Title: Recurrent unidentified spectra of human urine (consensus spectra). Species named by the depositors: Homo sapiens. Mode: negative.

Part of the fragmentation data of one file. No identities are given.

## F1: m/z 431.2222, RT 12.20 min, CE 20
(113.0234,7);(120.0115,100);(121.0147,2);(134.0272,5);(175.0238,4);(193.0347,4);(288.1269,33);(289.1298,4);(371.1345,2)

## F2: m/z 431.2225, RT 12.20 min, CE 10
(120.0119,43);(134.0276,5);(288.1273,100);(289.1307,12);(387.2322,18);(388.2359,3);(431.2234,4)

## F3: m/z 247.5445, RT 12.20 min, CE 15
(79.9572,100);(119.0500,2);(165.0100,3);(232.0032,2);(233.0728,14);(245.9861,2)

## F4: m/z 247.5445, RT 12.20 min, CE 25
(79.9572,100);(124.0072,9);(165.0099,3);(167.0712,3);(200.0537,2);(204.0334,2);(220.0648,2);(233.0728,6)

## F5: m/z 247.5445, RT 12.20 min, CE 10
(79.9572,100);(157.0506,3);(165.0096,2);(178.9487,5);(200.9205,2);(201.1130,5);(232.0038,3);(233.0726,12);(245.9862,3)

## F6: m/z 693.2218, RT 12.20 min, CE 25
(113.0238,4);(625.2326,100);(657.1689,5)

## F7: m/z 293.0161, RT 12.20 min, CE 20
(79.9567,14);(127.0507,3);(163.0793,11);(201.9937,17);(213.0584,3);(229.0172,100);(230.0205,8);(235.0584,32);(236.0618,2);(248.1121,2);(250.1193,2);(277.9923,13);(293.0157,81)

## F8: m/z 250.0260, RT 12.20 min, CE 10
(148.0767,1);(192.0667,58);(250.0257,100)

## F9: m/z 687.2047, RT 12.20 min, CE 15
(113.0241,8);(175.0247,32);(219.0507,4);(641.1979,100);(687.2034,85)

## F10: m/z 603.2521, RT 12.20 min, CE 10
(603.2507,100)

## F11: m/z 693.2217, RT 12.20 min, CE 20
(625.2327,100);(657.1699,8)

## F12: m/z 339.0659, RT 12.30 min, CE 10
(339.0656,100)

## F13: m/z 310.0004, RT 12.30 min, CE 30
(79.9566,8);(80.9644,3);(113.0237,3);(162.0554,29);(163.0587,2);(195.0657,3);(242.0125,100);(243.0159,8)

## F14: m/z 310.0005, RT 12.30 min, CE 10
(113.0239,3);(242.0127,100);(243.0162,8);(310.0001,7)

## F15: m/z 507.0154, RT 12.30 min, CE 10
(242.0124,10);(243.0159,1);(507.0147,100)

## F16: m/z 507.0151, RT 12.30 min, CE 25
(242.0121,100);(243.0155,7);(507.0146,3)

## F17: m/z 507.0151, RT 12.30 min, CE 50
(79.9562,23);(80.9640,7);(160.0394,4);(162.0550,100);(163.0583,7);(242.0121,67);(243.0156,5)

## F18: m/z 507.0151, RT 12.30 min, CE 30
(162.0550,3);(242.0121,100);(243.0155,7)

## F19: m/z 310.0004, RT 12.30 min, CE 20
(113.0237,3);(195.0657,2);(242.0125,100);(243.0160,8)

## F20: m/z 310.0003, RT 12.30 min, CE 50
(79.9566,20);(80.9644,5);(124.0067,4);(147.0318,6);(162.0553,100);(163.0587,8);(242.0125,5)

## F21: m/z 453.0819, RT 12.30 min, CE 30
(85.0293,3);(112.9853,2);(113.0243,10);(145.0616,2);(146.9610,2);(174.9560,10);(175.0245,2);(211.9874,3);(229.0146,5);(258.0772,3);(277.0714,3);(277.1071,4);(311.0927,7);(321.0772,14);(339.0876,100)

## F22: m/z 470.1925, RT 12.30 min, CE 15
(113.0243,2);(145.0618,3);(175.0248,2);(192.0667,10);(255.1353,100);(470.1918,97)

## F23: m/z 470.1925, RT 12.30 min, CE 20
(113.0242,3);(145.0618,13);(192.0666,11);(255.1353,100);(470.1921,17)

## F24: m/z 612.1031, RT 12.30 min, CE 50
(79.9559,18);(80.9637,7);(160.0389,5);(162.0546,100);(163.0580,6);(234.0074,2);(242.0117,65);(243.0152,4);(297.9695,3);(377.0444,3)

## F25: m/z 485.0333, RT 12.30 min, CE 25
(242.0121,100);(243.0155,8)

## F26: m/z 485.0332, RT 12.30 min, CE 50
(79.9562,20);(80.9640,7);(147.0314,2);(156.0112,2);(160.0393,3);(162.0549,100);(163.0583,7);(242.0120,81);(243.0154,7)

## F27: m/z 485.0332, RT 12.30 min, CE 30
(162.0549,4);(242.0120,100);(243.0155,8)

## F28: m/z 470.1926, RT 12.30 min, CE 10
(192.0665,1);(255.1353,12);(470.1916,100)

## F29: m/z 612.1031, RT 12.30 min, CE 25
(162.0545,2);(242.0118,100);(243.0152,7);(522.9789,2)

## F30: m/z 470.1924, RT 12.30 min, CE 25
(113.0243,4);(127.0512,3);(145.0618,46);(192.0667,15);(237.1247,2);(255.1353,100);(470.1946,2)

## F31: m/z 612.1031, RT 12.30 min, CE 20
(242.0117,100);(243.0152,7);(522.9784,3)

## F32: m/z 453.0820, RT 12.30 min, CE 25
(113.0243,9);(174.9561,9);(175.0248,3);(255.1351,2);(258.0772,3);(277.0716,3);(277.1066,3);(311.0928,7);(321.0772,3);(339.0877,100);(385.0931,4)

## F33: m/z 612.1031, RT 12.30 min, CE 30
(162.0546,5);(242.0118,100);(243.0152,7)

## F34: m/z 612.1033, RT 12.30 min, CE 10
(242.0121,100);(243.0156,6)

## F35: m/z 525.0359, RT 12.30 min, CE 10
(525.0344,100);(525.1254,3);(525.2161,2)

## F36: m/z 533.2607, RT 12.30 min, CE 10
(255.1350,12);(533.2594,100)

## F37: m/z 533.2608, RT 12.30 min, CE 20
(145.0616,8);(255.1350,100);(533.2595,17)

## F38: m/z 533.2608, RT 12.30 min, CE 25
(145.0616,27);(255.1351,100);(533.2600,3)

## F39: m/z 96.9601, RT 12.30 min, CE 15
(69.0344,1);(78.9589,12);(95.0501,1);(96.9600,100)

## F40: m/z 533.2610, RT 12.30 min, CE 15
(145.0618,2);(255.1352,100);(533.2596,89)

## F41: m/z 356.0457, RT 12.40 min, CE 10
(276.0879,4);(356.0447,100)

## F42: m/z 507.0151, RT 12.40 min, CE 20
(242.0121,100);(243.0155,7);(507.0145,20)

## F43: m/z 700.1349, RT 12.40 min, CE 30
(162.0545,4);(242.0116,100);(243.0151,6);(360.0691,5)

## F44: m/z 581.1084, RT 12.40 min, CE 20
(242.0119,100);(243.0154,7)

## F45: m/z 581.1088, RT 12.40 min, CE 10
(242.0123,100);(243.0157,6)

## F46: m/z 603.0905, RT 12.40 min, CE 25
(242.0119,100);(243.0154,6)

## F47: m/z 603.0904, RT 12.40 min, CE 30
(162.0547,3);(242.0118,100);(243.0153,6)

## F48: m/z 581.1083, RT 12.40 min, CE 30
(162.0548,4);(242.0119,100);(243.0153,7)

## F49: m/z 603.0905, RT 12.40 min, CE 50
(79.9560,22);(80.9638,7);(160.0391,3);(162.0547,100);(163.0581,6);(242.0118,72);(243.0155,5)

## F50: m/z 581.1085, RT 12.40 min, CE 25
(162.0548,2);(242.0119,100);(243.0154,7)

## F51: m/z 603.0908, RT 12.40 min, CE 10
(242.0122,100);(243.0157,6);(603.0901,32)
